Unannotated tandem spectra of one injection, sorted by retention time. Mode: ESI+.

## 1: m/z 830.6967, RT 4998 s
184.006 100
185.076 5
689.767 20
770.881 12
771.589 9
787.525 8
807.884 7
812.633 16
813.645 9

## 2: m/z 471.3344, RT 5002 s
209.143 11
231.050 10
253.233 30
261.266 20
267.127 13
269.283 10
276.234 9
283.188 13
289.036 17
289.868 18
297.199 11
311.154 25
329.278 13
330.067 12
331.258 21
332.295 18
339.121 13
353.240 15
355.090 14
365.116 21
369.457 12
383.311 39
384.371 10
386.068 13
387.243 37
389.213 37
397.386 17
410.469 13
411.166 37
412.177 36
413.193 41
414.094 40
453.385 100
454.356 48
458.716 11
462.035 15

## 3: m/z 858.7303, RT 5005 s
183.955 100
799.707 7
800.830 5
840.832 4
841.926 5

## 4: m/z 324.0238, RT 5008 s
179.148 5
180.114 13
181.028 6
198.239 8
234.252 6
239.137 7
243.124 7
247.235 5
264.026 95
265.014 100
265.963 26
267.236 7
277.348 5
281.022 11
282.102 17
283.076 6
289.282 4
291.876 6
305.290 27
306.267 71
307.250 32

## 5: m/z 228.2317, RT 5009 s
87.959 5
114.100 5
115.117 4
126.035 6
128.043 65
147.157 4
152.064 6
167.096 7
169.156 28
170.120 10
181.139 17
182.232 16
183.090 6
185.200 5
186.162 15
187.072 23
193.143 23
200.169 12
210.136 100
211.263 40

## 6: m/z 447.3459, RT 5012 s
85.027 17
99.135 17
141.045 72
149.029 5
289.092 100
307.176 35
429.414 4

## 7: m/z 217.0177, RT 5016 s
111.138 6
130.111 7
134.911 4
155.066 51
157.083 70
158.014 6
158.906 5
173.080 41
175.116 32
189.062 7
199.130 100

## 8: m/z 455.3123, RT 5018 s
179.152 9
193.113 5
209.058 12
213.221 6
251.163 6
279.228 10
285.123 6
295.203 8
307.218 7
315.243 14
323.388 8
325.284 24
327.008 6
329.312 15
330.219 6
349.132 9
351.128 5
356.405 5
359.330 9
367.358 8
368.308 5
371.230 29
372.342 9
373.170 23
374.031 6
381.245 12
395.376 34
396.314 5
397.232 13
398.294 18
413.208 6
419.382 18
427.526 5
437.390 100
438.422 29
446.962 7

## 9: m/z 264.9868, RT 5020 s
221.992 6
222.977 100
223.978 77
224.979 24
247.242 7
264.987 82

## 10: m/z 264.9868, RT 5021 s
83.045 4
95.049 4
122.991 7
135.167 5
141.126 5
149.104 7
151.165 9
163.164 7
205.154 7
207.037 6
219.194 4
221.082 4
229.204 5
247.212 100
248.156 7

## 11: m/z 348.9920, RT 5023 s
80.986 6
163.079 5
165.096 12
179.164 5
180.188 4
186.831 7
195.171 11
201.173 5
211.213 7
223.160 4
229.115 6
233.208 6
237.209 6
243.134 11
245.233 9
247.232 12
260.266 4
267.064 11
275.068 6
277.169 6
281.098 4
289.097 38
290.908 13
292.248 13
303.133 7
305.276 9
306.195 9
308.042 6
331.346 100
332.285 9

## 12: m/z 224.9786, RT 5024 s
97.047 5
137.067 6
141.109 9
150.089 5
151.059 19
161.108 6
165.162 18
167.027 12
168.105 13
179.064 18
182.091 8
183.152 10
183.982 15
189.093 21
193.090 5
197.168 13
207.099 100
208.186 19
209.042 7

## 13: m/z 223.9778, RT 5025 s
96.002 6
97.095 8
108.050 4
115.995 31
125.098 8
126.119 9
134.978 5
138.072 23
138.963 5
146.152 11
147.967 27
150.041 5
164.076 100
165.092 11
167.102 37
179.137 28
180.034 9
182.068 24
183.058 10
187.918 6
189.231 24
194.119 7
196.121 10
206.149 62
207.154 52
208.147 10

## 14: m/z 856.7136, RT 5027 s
183.956 100
185.087 4
497.032 4
504.439 6
572.994 7
574.489 13
600.650 18
673.784 8
751.744 6
764.767 4
769.521 20
770.846 7
771.782 12
783.533 4
791.712 4
795.072 4
796.759 23
797.823 66
798.870 8
821.645 5
838.944 14
839.654 11

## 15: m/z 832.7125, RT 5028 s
184.000 100
281.021 5
355.128 27
356.137 9
429.189 5
561.686 6
649.613 5
772.600 5
773.757 6
774.711 6
814.689 13
815.645 11

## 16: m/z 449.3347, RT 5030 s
84.997 6
86.036 6
99.064 13
141.116 37
142.031 17
179.021 5
205.083 5
249.153 4
253.234 4
261.326 4
289.026 10
290.179 30
291.211 32
305.263 5
307.296 7
308.161 7
309.207 14
343.089 6
359.364 5
365.089 6
367.232 9
375.362 9
386.254 4
389.187 37
390.216 6
391.157 24
392.223 17
393.293 8
404.291 5
406.083 4
431.335 100
432.406 11

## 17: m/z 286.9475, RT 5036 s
104.992 100
177.067 29
204.956 4

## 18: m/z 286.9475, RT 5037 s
104.961 100
161.040 4
175.140 9
177.008 21
181.189 9
185.125 4
199.106 4
205.006 17
213.103 6
226.957 17
229.040 9
241.133 6
243.157 8
244.133 5
245.051 14
246.018 6
268.268 8
269.132 61
270.120 15

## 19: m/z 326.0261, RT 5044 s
125.041 6
194.119 5
264.155 4
265.979 100
267.060 50
268.106 5
283.183 6
284.063 4
308.229 51
309.290 11

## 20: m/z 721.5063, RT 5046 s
184.018 100
279.289 15
295.275 17
333.230 12
462.375 14
465.779 10
496.590 17
505.677 15
520.540 22
523.473 18
550.457 12
563.611 22
575.495 24
580.596 25
581.337 12
609.584 19
633.556 25
636.124 41
637.276 13
639.262 10
645.730 13
646.382 11
659.128 29
661.503 60
662.597 23
663.623 55
667.668 12
679.346 14
686.921 11
687.618 15
690.169 19
703.697 80
704.793 50
705.690 41
712.126 43
712.921 11

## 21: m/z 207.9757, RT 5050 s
93.079 1
100.981 1
166.087 4
188.811 1
190.123 2
190.159 2
207.976 100

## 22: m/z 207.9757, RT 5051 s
101.962 9
115.840 5
128.132 13
137.078 10
138.090 21
148.076 28
151.028 17
162.037 5
164.052 6
166.147 28
167.131 18
180.187 67
190.109 100
191.042 68

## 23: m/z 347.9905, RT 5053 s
100.889 91
132.015 84
176.034 100
194.128 76
311.065 98
326.336 83
337.232 74

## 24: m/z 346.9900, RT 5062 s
81.034 7
105.020 5
125.109 8
137.121 8
177.189 13
187.242 18
193.105 5
200.988 7
203.195 13
210.263 4
231.117 6
246.990 10
259.286 15
261.985 5
262.932 9
264.127 6
265.174 13
284.217 7
287.146 19
287.892 5
289.226 48
303.190 14
305.072 18
319.150 9
329.255 100
330.300 15
345.184 19

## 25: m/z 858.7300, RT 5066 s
183.989 100
594.473 4
798.559 8
840.813 8
841.756 5

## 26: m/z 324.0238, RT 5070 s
151.095 4
153.150 7
179.058 5
179.978 16
181.050 12
210.128 6
219.012 5
240.226 6
242.989 5
249.109 5
263.887 95
265.032 100
266.055 19
267.214 7
282.149 19
283.132 4
288.268 8
296.191 7
300.789 4
305.298 20
306.310 43
307.258 31

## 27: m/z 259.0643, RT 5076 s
119.037 11
123.058 6
135.021 6
137.168 9
156.815 13
159.090 12
160.966 7
167.130 7
175.029 8
177.181 30
185.144 25
189.070 15
199.147 15
199.971 7
201.133 15
213.214 19
215.109 9
217.148 25
218.155 5
232.251 6
236.093 5
240.302 9
241.240 100
242.299 41

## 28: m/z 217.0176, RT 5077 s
58.966 11
111.078 4
115.030 4
128.971 14
135.088 10
142.857 5
145.107 5
154.958 100
157.104 81
157.848 18
158.965 5
170.875 4
173.034 92
175.104 23
175.971 6
181.114 7
199.030 90
200.108 7
209.147 4

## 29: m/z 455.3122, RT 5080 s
209.080 10
211.061 6
212.973 10
223.090 7
237.075 16
247.188 6
251.219 12
265.050 6
267.127 9
287.040 6
309.225 13
311.203 7
315.199 18
316.208 6
325.274 6
338.291 12
339.218 8
341.372 9
359.026 12
367.303 15
370.142 8
371.074 37
373.151 24
381.193 12
393.277 6
394.093 6
395.367 49
397.166 19
398.241 13
399.118 7
411.219 6
413.206 14
419.126 10
437.400 100
438.366 25
439.336 17

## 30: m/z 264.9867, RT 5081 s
221.992 6
222.977 100
223.978 75
224.979 24
247.242 7
264.987 86

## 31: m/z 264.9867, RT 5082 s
95.085 8
109.118 6
123.070 5
135.098 11
149.085 7
151.009 5
163.090 8
165.052 6
191.034 4
205.132 6
207.014 6
219.256 5
223.026 6
247.207 100

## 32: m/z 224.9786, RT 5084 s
123.056 5
137.131 4
151.106 16
161.129 6
163.139 6
165.135 11
167.071 7
168.073 11
179.087 12
181.120 5
182.112 5
183.029 12
184.032 7
189.162 7
207.101 100
208.117 15

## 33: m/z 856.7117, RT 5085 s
183.990 100
445.406 4
572.776 4
573.647 5
574.687 10
599.794 12
600.694 20
673.779 4
753.608 5
768.735 7
769.671 6
771.647 9
774.502 6
796.937 21
797.729 72
798.721 5
799.684 7
838.869 27
839.756 17

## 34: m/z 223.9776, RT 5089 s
108.058 10
115.976 22
123.150 12
124.068 27
136.172 8
138.174 4
139.025 13
146.187 11
147.969 21
150.116 8
152.179 6
154.022 6
161.071 12
164.011 100
165.042 18
166.183 23
166.869 21
169.112 6
178.086 27
179.030 15
181.210 26
182.132 60
183.043 26
189.076 9
194.234 16
195.834 13
205.261 11
206.087 88
207.052 71
208.100 11

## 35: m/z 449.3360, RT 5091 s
85.061 15
86.092 7
123.145 6
141.023 26
142.047 49
265.159 6
275.182 7
277.039 7
281.198 7
289.049 20
290.139 47
291.189 54
307.245 8
308.302 13
309.234 17
327.098 5
361.293 8
363.237 5
364.168 8
367.129 13
369.433 5
375.364 5
387.332 8
389.095 27
390.257 11
391.181 26
393.221 17
403.420 10
405.235 7
406.360 5
407.122 8
421.402 11
427.928 5
431.435 100
432.292 23
433.183 5

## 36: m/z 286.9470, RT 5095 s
104.992 100
177.067 42

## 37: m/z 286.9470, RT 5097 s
104.954 100
126.164 8
135.177 5
139.019 4
145.084 6
149.101 4
151.172 4
159.196 5
169.163 8
177.160 9
201.043 5
205.003 10
227.219 43
228.282 5
244.168 9
259.284 6
269.304 39
270.277 16

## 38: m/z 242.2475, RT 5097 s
122.952 1
138.984 4
139.968 3
139.979 1
140.965 1
141.000 2
141.966 1
141.996 3
164.999 1
165.996 2
181.022 1
181.980 4
182.025 3
182.974 15
183.023 7
183.976 6
183.994 2
184.991 2
200.984 1
242.248 100

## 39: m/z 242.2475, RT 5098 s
181.045 5
181.952 58
182.929 100
183.948 37
196.164 8
197.146 5
199.045 4
200.030 12
200.919 5
206.220 6
224.136 16
225.167 23

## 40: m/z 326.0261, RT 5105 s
137.090 5
241.042 4
244.003 6
251.122 8
266.053 100
267.023 63
268.118 7
284.236 6
291.359 7
308.255 39
309.313 14

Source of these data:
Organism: Homo sapiens
Instrument: LTQ Orbitrap Velos
Study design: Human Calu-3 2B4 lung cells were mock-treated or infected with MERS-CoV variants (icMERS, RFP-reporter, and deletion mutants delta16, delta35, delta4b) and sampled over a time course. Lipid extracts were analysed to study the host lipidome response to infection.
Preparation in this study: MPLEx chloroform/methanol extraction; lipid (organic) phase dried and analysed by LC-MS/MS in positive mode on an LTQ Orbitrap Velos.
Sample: time: 12 hours; treatment: MERS-CoV delta16 mutant infection; material: Calu-3 2B4 cells; method: lipidomics, positive mode
Data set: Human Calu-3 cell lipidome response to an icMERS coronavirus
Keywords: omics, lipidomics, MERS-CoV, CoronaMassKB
